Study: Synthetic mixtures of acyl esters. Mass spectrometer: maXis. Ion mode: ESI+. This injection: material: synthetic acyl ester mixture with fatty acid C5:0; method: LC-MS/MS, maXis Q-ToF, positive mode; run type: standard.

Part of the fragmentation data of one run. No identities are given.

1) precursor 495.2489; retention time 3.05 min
153.1252	7
321.2107	27
322.2180	7
339.2218	100
340.2255	20
357.2321	84
358.2354	28
375.2429	56
376.2444	12
417.2331	10

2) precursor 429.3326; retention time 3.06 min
145.1022	7
199.1509	8
242.1072	6
261.0697	7
268.2663	6
335.1647	6
337.1874	8
355.1096	100
355.1919	7
411.3237	17

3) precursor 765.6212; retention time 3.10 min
181.1593	19
198.1847	21
216.1968	10
300.2526	9
337.2526	18
411.3261	100
412.3301	31
429.3360	41
430.3379	14
467.2600	7

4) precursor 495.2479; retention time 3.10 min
235.0103	24
253.0188	17
321.2103	31
339.2201	100
340.2267	13
355.2618	8
357.2337	83
358.2343	10
375.2433	32
376.2429	11

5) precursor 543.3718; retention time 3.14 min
159.1170	8
211.1481	7
213.1648	9
227.1423	7
227.1803	7
319.2438	10
337.2535	16
411.3259	100
412.3297	31
429.3390	11

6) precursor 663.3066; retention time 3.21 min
309.2037	19
367.2465	16
377.0923	100
378.0950	17
381.2234	16

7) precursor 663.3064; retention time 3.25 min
309.2043	24
310.2091	6
367.2119	5
367.2462	28
377.0921	100
378.0955	27
381.2262	4

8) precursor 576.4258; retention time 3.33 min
199.1485	14
209.1327	26
213.1640	15
227.1435	27
227.1803	10
319.2423	36
337.2527	77
338.2567	21
354.2796	100
355.2815	25

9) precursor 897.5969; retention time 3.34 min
243.0911	23
261.1019	43
279.1120	100
325.1693	30
343.1801	74
361.1898	40
427.2382	24
445.2472	86
611.3834	74
612.3869	23

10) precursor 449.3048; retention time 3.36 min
159.0312	9
166.0761	12
177.0438	11
195.0546	8
223.1033	9
241.1126	12
259.1208	16
343.1814	8
369.1252	100
370.1296	34

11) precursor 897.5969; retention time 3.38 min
177.0434	18
243.0913	17
261.1012	40
279.1122	100
325.1694	26
343.1801	52
361.1902	31
427.2380	17
445.2473	64
611.3828	41

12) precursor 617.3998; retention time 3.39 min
147.0392	100
331.1854	59
332.1892	12
336.2516	13
355.2650	14
356.2668	18
397.3130	16
398.3130	28
477.9887	20
540.0056	32

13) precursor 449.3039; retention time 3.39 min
149.1324	5
166.0788	7
167.1420	11
195.0559	5
256.1270	5
259.1226	10
261.0650	7
369.1264	100
370.1295	35
371.1281	4

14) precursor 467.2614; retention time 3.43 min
195.0565	9
221.0699	14
239.1263	46
240.1283	10
251.1247	67
252.1307	19
353.1946	84
354.1973	23
365.1924	49
467.2641	100

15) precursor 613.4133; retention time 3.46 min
213.1628	9
245.1534	13
319.2429	9
337.2523	23
355.2639	52
356.2662	16
397.3111	100
398.3134	31
415.3204	32
416.3247	10

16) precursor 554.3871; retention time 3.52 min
149.1330	11
161.1336	13
175.1473	13
201.1637	20
215.1798	10
321.2588	16
339.2693	40
355.2644	54
356.2952	100
357.2984	27

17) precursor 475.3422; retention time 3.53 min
145.1008	12
147.1174	9
159.1180	11
213.1646	18
227.1814	8
245.1552	10
247.1699	8
355.2634	100
356.2683	35
473.3473	20

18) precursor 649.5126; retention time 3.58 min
147.0392	28
323.2191	7
336.2502	100
337.2564	33
345.2038	17
350.2683	18
351.2610	7
355.2652	41
369.1266	22
647.3434	15

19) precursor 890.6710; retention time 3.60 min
195.1751	7
212.2012	9
355.2632	14
397.3102	13
415.3188	7
427.2854	13
497.3227	15
529.3499	100
530.3533	38
531.3563	9

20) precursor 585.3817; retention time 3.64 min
213.1638	6
227.1452	6
319.2420	6
337.2530	12
369.2792	100
370.2826	28
387.2896	5

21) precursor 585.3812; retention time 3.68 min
213.1630	6
227.1426	6
227.1791	4
259.1684	5
319.2428	7
337.2530	13
369.2790	100
370.2817	31
387.2896	6

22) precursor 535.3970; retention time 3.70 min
145.1013	5
159.1174	7
213.1644	6
245.1547	6
261.1838	5
337.2529	11
355.2639	100
356.2675	29
397.3108	20
398.3133	5

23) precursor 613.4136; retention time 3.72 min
201.1650	6
227.1802	6
241.1926	6
245.1537	15
337.2515	19
355.2637	57
356.2654	15
397.3108	100
398.3163	30
415.3214	27

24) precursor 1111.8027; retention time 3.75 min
337.2516	8
355.2638	100
356.2652	25
357.2747	7
373.2717	13
397.3118	15
415.3223	13
529.3495	14
530.3506	23
531.3557	20

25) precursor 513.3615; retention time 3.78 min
161.1340	22
175.1488	24
189.1653	21
201.1634	29
235.0113	22
253.0177	34
357.2805	100
358.2834	32
399.3254	71
400.3309	33

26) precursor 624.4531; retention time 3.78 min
323.2198	100
324.2233	20
540.0073	5
622.0294	44

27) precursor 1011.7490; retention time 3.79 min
337.2535	8
355.2639	100
356.2674	27
369.2794	76
370.2833	18
387.2904	13
399.3262	7
457.3326	17
458.3344	6
471.3478	6

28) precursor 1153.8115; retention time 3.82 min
355.2638	100
356.2672	27
457.3322	19
458.3354	6

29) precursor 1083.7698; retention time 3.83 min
337.2532	7
355.2634	13
369.2793	100
370.2828	28
387.2896	22
388.2926	6
471.3475	8

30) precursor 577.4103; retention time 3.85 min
145.0992	5
175.1483	5
209.1341	5
227.1799	5
337.2531	6
355.2651	21
356.2693	13
373.2713	7
575.4131	100
577.4067	7
